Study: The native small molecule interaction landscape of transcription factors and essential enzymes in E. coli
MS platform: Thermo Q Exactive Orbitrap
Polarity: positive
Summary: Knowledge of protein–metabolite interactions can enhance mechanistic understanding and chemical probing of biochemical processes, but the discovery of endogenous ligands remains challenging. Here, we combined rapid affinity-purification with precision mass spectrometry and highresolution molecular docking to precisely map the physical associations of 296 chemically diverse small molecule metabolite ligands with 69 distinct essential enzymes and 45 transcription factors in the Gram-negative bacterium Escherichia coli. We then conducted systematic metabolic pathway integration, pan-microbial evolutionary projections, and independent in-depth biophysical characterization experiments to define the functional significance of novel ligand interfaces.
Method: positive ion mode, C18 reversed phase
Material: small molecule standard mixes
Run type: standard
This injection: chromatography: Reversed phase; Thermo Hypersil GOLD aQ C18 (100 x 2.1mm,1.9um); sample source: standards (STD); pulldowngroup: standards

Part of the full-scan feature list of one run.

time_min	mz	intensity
1.95	211.977	2.3e4
1.95	218.958	2.0e4
1.97	415.059	8.1e4
1.97	231.008	5.7e4
1.97	183.982	5.7e4
1.97	269.983	5.0e4
1.97	184.990	4.7e4
1.97	245.024	4.6e4
1.97	262.980	4.1e4
1.97	276.995	3.6e4
1.97	232.930	3.5e4
1.97	302.938	3.0e4
1.97	173.039	2.7e4
1.97	152.963	2.6e4
1.97	295.006	2.6e4
1.97	241.962	2.1e4
1.97	287.993	2.1e4
1.97	227.013	1.9e4
1.98	279.092	1.9e5
1.98	184.076	1.9e5
1.98	273.032	1.8e5
1.98	318.030	1.7e5
1.98	225.121	1.6e5
1.98	309.009	1.6e5
1.98	177.102	1.5e5
1.98	233.092	1.3e5
1.98	217.097	1.0e5
1.98	275.033	1.0e5
1.98	303.065	9.2e4
1.98	293.108	9.0e4
1.98	435.203	8.9e4
1.98	220.110	8.7e4
1.98	249.123	8.4e4
1.98	351.046	8.3e4
1.98	314.035	7.5e4
1.98	235.108	7.0e4
1.98	327.082	6.2e4
1.98	272.024	6.0e4
1.98	257.069	5.9e4
1.98	332.046	5.9e4
1.98	281.035	5.5e4
1.98	307.087	5.3e4
1.98	263.120	5.2e4
1.98	311.006	5.0e4
1.98	175.087	4.9e4
1.98	290.035	4.8e4
1.98	427.059	4.7e4
1.98	295.038	4.7e4
1.98	190.086	4.0e4
1.98	174.091	3.8e4
1.98	255.074	3.2e4
1.98	264.171	3.1e4
1.98	158.060	2.7e4
1.98	191.881	1.7e4
1.98	254.965	1.7e4
2.00	308.234	1.7e5
2.00	246.197	1.2e5
2.00	154.123	3.5e4
2.00	226.129	3.0e4
2.00	556.734	2.2e4
2.02	280.202	2.1e4
2.02	282.222	1.8e4
2.04	427.208	5.8e4
2.04	284.197	2.4e4
2.04	381.801	1.7e4
2.06	369.202	1.7e5
2.06	207.149	3.3e4
2.06	268.904	2.0e4
2.08	230.995	1.1e5
2.08	233.060	9.9e4
2.08	235.027	8.8e4
2.08	454.019	7.6e4
2.08	429.098	6.8e4
2.08	348.931	5.4e4
2.08	251.071	5.4e4
2.08	439.055	4.7e4
2.08	205.065	3.9e4
2.08	191.050	3.7e4
2.08	336.980	3.4e4
2.08	379.061	3.2e4
2.08	459.023	2.9e4
2.08	539.085	2.8e4
2.08	468.036	2.7e4
2.08	300.202	2.2e4
2.08	248.035	2.2e4
2.08	249.042	1.9e4
2.08	281.015	1.9e4
2.08	279.048	1.9e4
2.08	223.076	1.7e4
2.08	493.060	1.7e4
2.08	449.056	1.7e4
2.08	408.014	1.7e4
2.09	249.006	1.0e5
2.09	415.082	6.9e4
2.09	444.999	5.9e4
2.09	377.085	5.5e4
2.09	409.022	5.2e4
2.09	458.051	4.4e4
2.09	357.166	3.8e4
2.09	233.034	3.6e4
2.09	453.032	3.0e4
2.09	238.127	2.9e4
2.09	440.041	2.5e4
2.09	361.050	2.4e4
2.09	254.176	2.4e4
2.09	487.036	2.3e4
2.09	496.031	2.3e4
2.09	297.243	1.8e4
2.11	242.187	1.2e5
2.11	199.144	3.2e4
2.11	554.952	1.9e4
2.15	252.135	1.9e5
2.15	179.034	4.2e4
2.15	209.129	4.2e4
2.15	339.191	1.8e4
2.17	313.149	2.5e4
2.19	265.239	8.1e4
2.19	221.129	3.4e4
2.19	272.143	3.0e4
2.19	341.171	2.9e4
2.19	298.213	2.6e4
2.19	485.812	2.2e4
2.19	177.993	1.9e4
2.19	286.871	1.7e4
2.21	232.118	5.4e4
2.21	313.176	3.7e4
2.21	292.020	2.3e4
2.21	293.016	1.9e4
2.21	362.946	1.8e4
2.22	337.176	7.2e4
2.22	289.074	4.4e4
2.22	222.000	3.2e4
2.22	153.128	2.9e4
2.22	352.158	2.8e4
2.22	304.191	2.4e4
2.22	182.977	2.3e4
2.22	165.102	1.9e4
2.22	268.068	1.7e4
2.22	280.888	1.7e4
2.24	300.192	7.4e4
2.24	295.929	3.7e4
2.24	293.942	2.2e4
2.26	263.021	2.3e5
2.26	247.049	6.8e4
2.26	276.029	6.3e4
2.26	245.011	6.2e4
2.26	323.025	4.9e4
2.26	435.095	3.8e4
2.26	305.982	3.5e4
2.26	193.029	3.3e4
2.26	203.000	3.3e4
2.26	280.988	3.3e4
2.26	261.055	2.8e4
2.26	197.100	2.1e4
2.26	319.205	2.0e4
2.28	213.073	1.9e5
2.28	325.176	1.7e5
2.28	286.014	1.0e5
2.28	277.037	5.3e4
2.28	447.224	4.8e4
2.28	234.019	3.8e4
2.28	201.034	3.4e4
2.28	280.166	2.8e4
2.28	208.003	2.8e4
2.28	204.069	2.6e4
2.28	441.298	2.0e4
2.28	322.952	1.8e4
2.28	267.017	1.7e4
2.30	306.170	2.2e5
2.30	318.206	1.5e5
2.30	327.201	6.4e4
2.30	255.170	5.3e4
2.30	225.105	2.5e4
2.30	174.460	2.2e4
2.30	166.967	1.7e4
2.31	246.862	9.3e4
2.31	213.959	4.9e4
2.31	199.943	4.5e4
2.31	201.865	3.7e4
2.31	151.035	3.6e4
2.31	219.949	3.3e4
2.31	164.967	2.8e4
2.31	274.143	2.7e4
2.31	542.754	2.7e4
2.31	185.042	2.6e4
2.31	377.193	2.4e4
2.31	371.101	2.4e4
2.31	232.974	1.8e4
2.31	177.112	1.7e4
2.33	333.186	2.3e5
2.33	729.302	1.8e5
2.33	248.967	8.8e4
2.33	260.164	8.7e4
2.33	314.207	8.6e4
2.33	660.309	5.7e4
2.33	290.926	5.2e4
2.33	165.051	4.8e4
2.33	304.904	4.8e4
2.33	254.844	4.5e4
2.33	229.012	4.2e4
